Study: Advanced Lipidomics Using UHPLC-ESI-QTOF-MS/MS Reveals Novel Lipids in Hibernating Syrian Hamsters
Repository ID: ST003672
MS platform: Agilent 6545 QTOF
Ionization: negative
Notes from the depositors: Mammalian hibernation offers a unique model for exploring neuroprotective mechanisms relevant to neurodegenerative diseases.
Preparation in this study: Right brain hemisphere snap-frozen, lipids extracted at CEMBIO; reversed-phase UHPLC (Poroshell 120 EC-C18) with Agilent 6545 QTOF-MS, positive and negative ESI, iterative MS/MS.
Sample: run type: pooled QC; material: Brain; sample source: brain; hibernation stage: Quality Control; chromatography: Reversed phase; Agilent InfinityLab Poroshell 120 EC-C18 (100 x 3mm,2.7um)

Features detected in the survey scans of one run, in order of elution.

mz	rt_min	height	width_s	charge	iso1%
205.159	11.51	9.0e2	16	-	-
636.554	11.51	8.4e2	4	-	-
958.575	11.52	4.5e3	5	1	61
1040.578	11.52	1.8e3	5	1	56
772.585	11.52	1.7e3	5	-	-
629.529	11.52	1.5e3	6	-	-
986.585	11.52	1.3e3	7	-	-
683.523	11.52	9.5e2	5	-	-
879.562	11.52	9.4e2	3	-	-
874.820	11.52	8.7e2	5	-	-
675.569	11.52	8.6e2	3	-	-
1664.180	11.52	8.2e2	3	1	100
944.601	11.53	1.6e3	7	1	54
1032.608	11.53	8.3e2	7	-	-
878.637	11.53	3.1e3	4	1	55
904.578	11.53	2.8e3	13	-	-
887.499	11.53	1.5e3	10	-	-
788.557	11.54	3.2e3	4	1	53
1174.633	11.54	2.6e3	10	1	60
171.138	11.54	9.3e2	19	-	-
900.576	11.55	1.1e3	4	1	75
1036.642	11.56	3.6e3	4	1	56
393.317	11.56	1.3e3	12	-	-
730.560	11.56	9.1e2	4	-	-
869.673	11.57	4.0e3	3	1	63
799.594	11.57	2.8e3	4	1	63
519.278	11.57	2.2e3	26	-	-
1118.645	11.57	1.5e3	4	1	69
936.635	11.57	1.2e3	3	1	73
951.676	11.57	1.0e3	5	-	-
270.251	11.57	9.6e2	17	-	-
914.653	11.58	5.7e3	4	1	64
886.623	11.58	4.5e3	4	1	48
838.556	11.58	3.3e3	23	-	-
996.657	11.58	1.9e3	3	1	58
679.560	11.58	1.2e3	3	-	-
405.285	11.58	9.5e2	22	-	-
1018.638	11.58	9.2e2	3	-	-
453.284	11.58	8.2e2	13	-	-
466.308	11.58	6.2e3	39	-	-
864.572	11.58	5.1e3	20	-	-
854.633	11.58	2.0e3	5	1	54
1518.190	11.58	1.5e3	3	1	87
713.534	11.58	1.4e3	4	-	-
1532.159	11.58	1.0e3	3	1	84
520.352	11.58	8.5e2	13	-	-
751.549	11.59	4.4e3	4	-	-
990.562	11.59	4.3e3	4	1	54
932.609	11.59	2.0e3	7	1	61
931.601	11.59	1.5e3	7	-	-
666.296	11.59	9.8e2	2	-	-
830.534	11.59	9.5e2	3	-	-
884.517	11.59	7.9e2	2	-	-
912.638	11.60	4.3e3	4	1	54
880.648	11.60	2.2e3	12	1	53
1072.565	11.60	2.0e3	4	1	56
1544.206	11.60	1.6e3	2	1	89
1022.672	11.60	1.5e3	10	1	60
818.623	11.60	1.5e3	4	-	-
802.513	11.60	1.3e3	4	-	-
962.651	11.60	9.1e2	3	-	-
383.173	11.60	8.7e2	17	-	-
865.655	11.60	8.3e2	2	-	-
972.640	11.61	6.4e3	4	1	58
940.669	11.61	5.0e3	4	1	50
269.247	11.61	4.3e3	49	-	-
884.663	11.61	2.6e3	5	1	63
863.647	11.61	2.6e3	5	-	-
796.554	11.61	2.3e3	3	1	78
958.627	11.61	1.9e3	4	1	61
1054.642	11.61	1.6e3	3	-	-
878.564	11.61	1.6e3	4	-	-
271.227	11.61	1.3e3	64	-	-
641.547	11.61	1.2e3	2	-	-
221.153	11.61	9.2e2	22	-	-
926.703	11.61	7.8e2	2	-	-
566.550	11.62	3.5e3	4	1	44
886.576	11.62	9.0e2	3	-	-
1044.654	11.62	8.9e2	3	-	-
934.575	11.63	6.5e3	5	1	53
680.544	11.63	5.5e3	4	1	48
602.527	11.63	3.9e3	4	1	37
948.673	11.63	3.4e3	4	1	55
940.565	11.63	2.6e3	4	1	65
1016.578	11.63	2.6e3	5	1	52
966.632	11.63	2.4e3	4	1	68
938.601	11.63	1.5e3	4	1	69
906.676	11.63	1.3e3	4	-	-
1098.581	11.63	1.2e3	5	-	-
383.352	11.63	1.2e3	19	-	-
1022.567	11.63	9.6e2	2	-	-
850.822	11.63	9.2e2	2	-	-
698.501	11.63	8.4e2	2	-	-
916.568	11.63	3.6e3	6	1	57
737.592	11.63	3.1e3	13	1	54
852.642	11.63	2.5e3	5	1	58
922.653	11.63	2.0e3	5	1	53
383.315	11.63	1.9e3	49	-	-
1008.656	11.63	1.6e3	3	1	59
1076.836	11.63	1.1e3	3	-	-
398.334	11.63	9.3e2	15	-	-
896.660	11.64	5.4e3	3	1	45
926.651	11.64	4.9e3	4	1	50
898.625	11.64	3.7e3	2	1	46
944.607	11.64	2.1e3	4	1	60
938.706	11.64	1.7e3	3	-	-
403.263	11.64	1.4e3	37	-	-
998.567	11.64	1.3e3	8	1	72
485.259	11.64	1.1e3	23	-	-
475.321	11.64	9.8e2	15	-	-
500.277	11.64	7.7e2	6	-	-
970.628	11.65	4.5e3	4	1	69
1034.672	11.65	4.1e3	4	1	61
822.563	11.65	3.5e3	4	1	65
1056.654	11.65	2.8e3	3	1	68
903.618	11.65	2.1e3	4	1	58
825.613	11.65	1.7e3	5	-	-
709.560	11.65	1.7e3	8	-	-
682.597	11.65	1.6e3	4	-	-
594.545	11.65	1.5e3	4	-	-
975.652	11.65	1.5e3	3	-	-
1094.917	11.65	1.2e3	2	-	-
893.576	11.65	1.1e3	2	-	-
1088.836	11.65	1.1e3	2	-	-
1138.657	11.65	1.1e3	3	-	-
341.268	11.66	1.2e3	16	-	-
120.039	11.66	8.9e2	6	-	-
661.525	11.66	8.0e2	4	-	-
855.580	11.67	5.2e3	4	1	51
460.329	11.67	4.3e3	27	1	25
764.558	11.67	4.2e3	3	1	53
397.331	11.67	3.1e3	20	-	-
879.650	11.67	1.3e3	3	-	-
102.931	11.67	1.3e3	10	-	-
426.366	11.67	1.2e3	25	-	-
520.352	11.67	9.9e2	10	-	-
676.545	11.67	9.9e2	11	-	-
807.592	11.67	9.2e2	3	-	-
395.313	11.68	4.4e3	12	1	30
441.261	11.68	3.5e3	15	-	-
901.662	11.68	3.5e3	4	1	47
946.576	11.68	2.4e3	17	1	54
482.298	11.68	2.4e3	11	-	-
705.576	11.68	2.3e3	5	1	47
708.614	11.68	2.2e3	3	1	55
990.652	11.68	1.8e3	2	-	-
663.522	11.68	1.2e3	10	-	-
878.650	11.68	1.1e3	2	-	-
670.598	11.68	5.4e3	4	1	48
387.025	11.68	5.3e3	12	-	-
521.273	11.68	3.5e3	17	1	34
639.520	11.68	2.2e3	4	1	50
983.665	11.68	1.7e3	4	-	-
920.558	11.68	1.5e3	23	-	-
646.552	11.68	1.2e3	3	-	-
865.575	11.69	2.7e3	20	-	-
876.571	11.69	2.2e3	5	1	56
699.588	11.69	2.1e3	4	1	54
927.673	11.69	1.7e3	3	-	-
501.270	11.69	1.4e3	30	-	-
902.592	11.69	1.3e3	5	-	-
394.316	11.69	1.3e3	14	-	-
1028.578	11.69	1.1e3	16	-	-
407.186	11.69	1.1e3	7	-	-
675.021	11.69	1.0e3	6	-	-
183.004	11.69	9.9e2	8	-	-
185.081	11.69	8.2e2	5	-	-
884.683	11.70	5.9e3	4	1	48
827.624	11.70	5.9e3	4	1	56
887.656	11.70	5.0e3	4	1	62
863.683	11.70	4.0e3	3	1	46
888.588	11.70	2.8e3	5	1	70
673.572	11.70	1.9e3	4	1	46
830.597	11.70	1.8e3	3	1	54
966.685	11.70	1.7e3	4	1	74
938.655	11.70	1.2e3	4	-	-
518.384	11.70	1.2e3	3	-	-
444.261	11.70	1.2e3	10	-	-
738.534	11.70	1.1e3	2	-	-
906.664	11.70	1.1e3	3	-	-
285.269	11.71	4.2e3	51	-	-
916.618	11.71	3.8e3	4	1	60
578.550	11.71	3.7e3	4	1	47
983.017	11.71	2.8e3	3	-	-
347.010	11.71	2.3e3	13	-	-
856.664	11.71	2.2e3	2	-	-
889.694	11.71	2.1e3	4	-	-
297.279	11.71	1.8e3	41	-	-
487.254	11.71	1.6e3	19	-	-
312.297	11.71	1.5e3	40	-	-
919.625	11.71	1.5e3	5	-	-
724.579	11.71	1.5e3	13	-	-
945.688	11.71	1.4e3	2	-	-
655.562	11.71	1.3e3	5	-	-
180.974	11.71	1.3e3	14	-	-
121.029	11.71	1.2e3	18	-	-
696.612	11.71	1.2e3	7	-	-
1002.645	11.71	1.2e3	2	-	-
921.563	11.71	9.4e2	20	-	-
652.588	11.72	6.2e3	6	1	45
